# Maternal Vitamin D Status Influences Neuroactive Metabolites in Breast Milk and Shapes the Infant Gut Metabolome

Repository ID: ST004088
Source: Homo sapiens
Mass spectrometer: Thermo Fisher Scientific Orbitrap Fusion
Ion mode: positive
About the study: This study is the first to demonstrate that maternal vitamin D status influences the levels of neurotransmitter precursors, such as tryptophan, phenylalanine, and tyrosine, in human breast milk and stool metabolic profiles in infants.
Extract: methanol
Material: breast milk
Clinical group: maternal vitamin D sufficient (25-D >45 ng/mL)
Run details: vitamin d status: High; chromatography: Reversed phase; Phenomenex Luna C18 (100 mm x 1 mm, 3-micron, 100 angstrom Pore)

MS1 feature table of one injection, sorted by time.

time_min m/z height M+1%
35.31 371.2305 2.0e4 -
35.32 179.9855 1.3e4 -
35.32 371.3648 2.6e4 -
35.32 163.9905 1.3e4 -
35.33 110.5218 3.6e4 -
35.33 371.2881 3.1e4 -
35.33 371.2602 2.0e4 -
35.33 327.4695 1.7e4 -
35.34 202.1802 5.0e4 -
35.34 282.9103 3.9e4 -
35.34 185.9889 1.2e4 -
35.35 371.2999 1.0e5 24
35.35 545.9534 7.0e4 -
35.36 371.3355 6.2e4 -
35.36 158.9646 1.5e4 -
35.36 200.9911 1.4e4 -
35.36 253.6491 1.3e4 -
35.37 188.9576 7.0e4 -
35.37 371.3527 2.0e4 -
35.38 369.3134 1.6e4 -
35.39 130.0080 5.9e4 -
35.39 372.3327 2.5e4 -
35.39 170.4693 1.6e4 -
35.40 200.9908 1.2e4 -
35.41 517.9586 4.9e4 -
35.41 434.3007 1.4e4 -
35.42 371.4030 2.3e4 -
35.42 241.8838 2.0e4 -
35.42 200.9957 1.9e4 -
35.42 371.2309 1.9e4 -
35.42 134.4770 1.4e4 -
35.43 110.5218 3.3e4 -
35.43 371.2641 3.5e4 -
35.43 371.3681 2.4e4 -
35.43 371.2507 1.7e4 -
35.43 329.4548 1.7e4 -
35.45 344.2279 2.3e4 -
35.45 155.9873 1.7e4 -
35.45 186.9510 1.7e4 -
35.47 254.6493 2.9e4 -
